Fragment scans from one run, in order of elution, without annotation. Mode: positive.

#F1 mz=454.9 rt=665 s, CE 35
{156.3, 62} {158.5, 32} {189.1, 57} {292.3, 50} {318.6, 160} {319.4, 37} {321.2, 45} {341.0, 250} {359.8, 108} {361.1, 251} {365.4, 40} {392.9, 50} {405.9, 45} {411.0, 80} {418.8, 51} {423.0, 52} {434.0, 42} {436.6, 1000} {437.8, 78} {438.6, 51} {454.8, 134}

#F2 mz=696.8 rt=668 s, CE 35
{560.9, 1000} {583.0, 48} {600.5, 35} {679.1, 38}

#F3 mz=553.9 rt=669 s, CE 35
{315.0, 33} {344.2, 40} {419.0, 89} {420.1, 31} {425.0, 1000} {427.1, 76} {437.1, 33} {441.1, 305} {442.0, 152} {457.1, 51} {459.1, 31} {460.9, 218} {461.9, 82} {478.7, 31} {511.2, 67} {520.2, 40} {537.3, 85} {537.9, 204} {538.7, 87}

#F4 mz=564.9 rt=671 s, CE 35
{430.3, 171} {431.0, 1000} {452.5, 57} {453.1, 198} {547.9, 64} {549.1, 117} {550.2, 35}

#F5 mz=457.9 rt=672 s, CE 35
{158.9, 1000} {235.2, 66} {249.2, 32} {272.2, 43} {312.4, 33} {335.6, 33} {342.9, 86} {344.0, 544} {359.9, 40} {362.0, 160} {363.9, 253} {371.0, 47} {386.0, 72} {438.6, 115} {439.9, 582} {440.8, 431} {443.2, 76} {449.4, 75} {458.0, 90}

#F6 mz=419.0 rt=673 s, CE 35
{230.8, 34} {283.0, 41} {305.0, 122} {325.0, 736} {328.1, 62} {329.1, 175} {330.0, 381} {331.0, 121} {342.4, 47} {343.0, 50} {375.1, 40} {401.0, 1000} {402.1, 81} {403.1, 290}

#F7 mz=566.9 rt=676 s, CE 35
{430.9, 1000} {452.9, 149} {548.1, 41} {549.2, 61}

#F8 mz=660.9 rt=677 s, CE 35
{274.9, 33} {394.3, 147} {450.5, 56} {485.8, 132} {502.6, 33} {524.5, 249} {525.1, 167} {545.8, 381} {546.9, 1000} {567.2, 225} {572.5, 32} {583.0, 77} {623.7, 95} {630.1, 49} {638.0, 49} {642.6, 239} {643.3, 151} {644.3, 110}

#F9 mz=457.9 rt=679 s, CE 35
{158.9, 1000} {165.3, 61} {191.0, 42} {263.2, 55} {269.6, 42} {278.3, 55} {318.9, 49} {321.2, 102} {327.2, 63} {329.3, 41} {343.2, 148} {343.9, 348} {345.9, 66} {361.9, 83} {362.9, 122} {364.1, 187} {380.1, 89} {400.0, 68} {421.0, 109} {439.1, 224} {439.9, 471} {440.9, 441} {442.0, 71} {448.4, 98} {457.6, 143}

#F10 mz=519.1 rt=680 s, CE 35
{281.1, 1000} {298.4, 55} {383.0, 33} {405.0, 121} {415.2, 31} {425.1, 78} {471.4, 31} {475.1, 31} {478.0, 49} {500.9, 137} {502.0, 144} {502.9, 375} {519.0, 42}

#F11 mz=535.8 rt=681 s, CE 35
{421.3, 150} {422.0, 1000} {439.7, 490} {441.8, 81} {491.3, 32} {517.9, 111} {519.0, 157} {535.6, 34}

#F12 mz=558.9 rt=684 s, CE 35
{159.0, 250} {278.0, 32} {279.0, 46} {407.1, 34} {425.0, 1000} {442.5, 63} {445.6, 149} {446.9, 483} {463.8, 54} {465.0, 38} {466.1, 153} {466.9, 787} {514.4, 64} {516.8, 100} {517.7, 61} {525.1, 41} {528.7, 72} {536.8, 62} {542.0, 217} {542.9, 704} {543.7, 154}

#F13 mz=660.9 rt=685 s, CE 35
{316.1, 40} {382.5, 32} {393.2, 162} {410.0, 125} {412.0, 49} {435.0, 66} {439.7, 36} {451.1, 96} {454.6, 46} {462.8, 69} {472.8, 77} {510.6, 46} {523.7, 511} {525.0, 513} {529.1, 392} {533.2, 42} {542.0, 63} {546.2, 410} {547.0, 1000} {565.0, 114} {567.1, 319} {595.5, 34} {615.0, 46} {615.9, 42} {617.2, 34} {620.0, 31} {626.0, 64} {641.2, 125} {641.9, 52} {642.9, 654} {644.1, 131}

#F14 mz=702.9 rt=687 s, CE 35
{294.9, 276} {430.9, 1000} {475.2, 36} {564.9, 34} {566.3, 111} {566.9, 176} {570.7, 78} {571.9, 44} {588.8, 626} {609.0, 105} {684.4, 122} {685.0, 73}

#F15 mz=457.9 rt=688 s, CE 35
{159.0, 1000} {175.2, 42} {176.2, 100} {190.9, 145} {191.9, 45} {249.1, 39} {288.9, 50} {293.0, 100} {298.0, 56} {315.9, 34} {321.1, 334} {321.7, 49} {341.4, 62} {342.7, 235} {343.7, 768} {344.4, 49} {345.0, 55} {360.6, 82} {361.7, 162} {363.2, 157} {363.9, 341} {382.1, 31} {386.0, 75} {401.2, 31} {405.0, 30} {411.3, 59} {413.2, 77} {414.0, 95} {416.0, 37} {422.9, 47} {439.1, 493} {439.9, 504} {440.8, 418} {443.3, 121} {457.6, 66}

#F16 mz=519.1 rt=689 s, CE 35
{253.1, 32} {281.2, 1000} {297.2, 47} {299.1, 48} {341.0, 32} {383.2, 62} {389.1, 33} {404.8, 300} {414.9, 88} {422.9, 77} {424.9, 135} {426.0, 33} {477.5, 38} {478.2, 38} {500.1, 53} {501.0, 231} {502.5, 193} {503.2, 376} {509.8, 33}

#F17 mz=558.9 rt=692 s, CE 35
{159.0, 446} {414.9, 38} {425.0, 1000} {446.1, 43} {447.0, 117} {463.5, 30} {466.0, 67} {467.1, 639} {477.0, 50} {484.9, 53} {524.6, 50} {537.8, 63} {541.9, 88} {542.9, 495} {544.4, 44}

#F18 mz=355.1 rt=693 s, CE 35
{267.0, 1000} {284.9, 158} {339.2, 36}

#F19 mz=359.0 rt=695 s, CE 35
{264.9, 38} {267.8, 77} {269.1, 226} {270.0, 262} {271.2, 124} {288.1, 39} {327.0, 159} {341.0, 1000} {343.0, 34}

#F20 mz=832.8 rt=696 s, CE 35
{424.9, 44} {431.1, 71} {560.9, 159} {696.8, 1000} {718.1, 44} {718.9, 75} {738.9, 180} {815.0, 30}

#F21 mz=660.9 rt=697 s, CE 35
{377.0, 46} {431.4, 58} {453.3, 105} {457.1, 33} {501.4, 44} {524.8, 745} {528.2, 159} {528.9, 441} {542.4, 77} {546.1, 417} {547.1, 1000} {549.7, 54} {563.4, 55} {566.9, 476} {606.3, 53} {613.9, 38} {615.9, 59} {623.2, 126} {623.9, 34} {624.9, 292} {631.2, 36} {641.9, 230} {642.9, 705} {643.9, 277} {661.1, 114}

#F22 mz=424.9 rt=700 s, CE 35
{158.9, 1000} {330.9, 131} {406.0, 38} {406.9, 98}

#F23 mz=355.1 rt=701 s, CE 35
{267.0, 1000} {284.9, 156} {339.2, 39}

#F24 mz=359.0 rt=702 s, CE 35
{265.1, 39} {268.0, 107} {269.0, 185} {270.0, 270} {270.9, 88} {287.9, 31} {327.0, 126} {341.0, 1000} {343.0, 75} {358.9, 46}

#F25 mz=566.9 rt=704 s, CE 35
{430.4, 93} {431.0, 1000} {452.4, 53} {453.1, 120} {473.0, 35} {548.1, 35} {549.0, 82}

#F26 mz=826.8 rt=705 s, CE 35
{545.0, 47} {689.9, 218} {690.9, 1000} {708.0, 87} {711.9, 49} {712.7, 32} {732.8, 134} {808.3, 54}

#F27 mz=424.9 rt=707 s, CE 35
{158.9, 1000} {331.0, 123} {406.9, 76}

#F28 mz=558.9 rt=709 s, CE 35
{158.9, 191} {424.9, 1000} {446.0, 37} {446.9, 189} {466.2, 91} {467.0, 724} {483.6, 35} {516.6, 35} {541.8, 278} {543.0, 424}

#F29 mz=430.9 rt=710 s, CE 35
{159.0, 1000} {208.8, 41} {294.9, 149} {316.9, 107} {319.0, 59} {321.0, 117} {334.8, 40} {337.0, 56} {341.0, 225} {342.0, 582} {343.0, 327} {359.1, 57} {360.0, 49} {412.8, 72}

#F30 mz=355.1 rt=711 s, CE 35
{267.0, 1000} {284.9, 135} {339.1, 47}

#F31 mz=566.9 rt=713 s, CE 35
{430.9, 1000} {453.0, 91} {473.0, 43} {548.3, 58} {549.0, 94}

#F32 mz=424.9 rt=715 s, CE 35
{158.9, 1000} {331.0, 122} {407.0, 56}

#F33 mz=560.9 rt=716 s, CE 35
{158.9, 345} {424.8, 1000} {441.7, 60} {446.2, 99} {447.0, 169} {465.1, 47} {466.3, 120} {467.0, 968} {483.8, 67} {516.7, 49} {524.7, 38} {542.0, 390} {543.0, 297} {560.7, 42}

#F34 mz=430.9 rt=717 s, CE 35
{158.9, 1000} {209.0, 32} {295.0, 185} {316.9, 68} {318.9, 56} {320.8, 102} {334.8, 36} {336.9, 72} {341.0, 208} {342.0, 563} {343.0, 296} {359.1, 63} {359.8, 33} {360.6, 33} {413.0, 99}

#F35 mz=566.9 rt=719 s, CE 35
{430.8, 1000} {452.8, 170} {473.0, 45} {548.8, 157}

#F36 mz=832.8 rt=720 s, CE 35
{425.0, 88} {430.9, 80} {561.0, 154} {696.2, 122} {696.8, 1000} {718.9, 81} {738.8, 180} {815.0, 31}

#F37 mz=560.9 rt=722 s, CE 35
{159.0, 317} {424.3, 221} {425.1, 852} {446.1, 135} {447.0, 362} {463.5, 35} {466.1, 98} {467.0, 1000} {498.1, 43} {501.4, 35} {503.4, 44} {517.1, 33} {519.8, 63} {541.9, 401} {543.0, 723} {543.9, 79} {558.5, 53} {560.8, 157}

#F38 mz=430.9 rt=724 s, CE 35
{158.9, 1000} {208.8, 32} {295.0, 151} {317.0, 90} {318.9, 46} {321.1, 77} {334.9, 32} {336.9, 68} {341.0, 214} {342.1, 493} {343.0, 260} {359.8, 55} {412.9, 68}

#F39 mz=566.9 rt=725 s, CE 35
{430.8, 1000} {453.0, 118} {472.9, 47} {548.1, 47} {548.9, 136}

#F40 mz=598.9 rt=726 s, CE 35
{269.3, 32} {332.9, 35} {405.1, 42} {408.2, 31} {452.2, 37} {462.6, 176} {463.3, 88} {467.0, 112} {483.0, 52} {484.1, 150} {485.0, 524} {499.0, 85} {502.9, 95} {504.0, 65} {504.9, 209} {509.9, 39} {512.9, 37} {534.8, 55} {555.0, 67} {557.9, 59} {563.0, 51} {572.9, 62} {574.8, 48} {577.9, 65} {579.9, 183} {580.9, 1000} {581.9, 400} {597.2, 50} {598.9, 373}

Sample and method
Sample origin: Homo sapiens
MS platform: Thermo LTQ XL
Fraction: gel slice S
Method: gel loaded with 2ug_Protein
Treatment: exercise on treadmill
Material: sweat
This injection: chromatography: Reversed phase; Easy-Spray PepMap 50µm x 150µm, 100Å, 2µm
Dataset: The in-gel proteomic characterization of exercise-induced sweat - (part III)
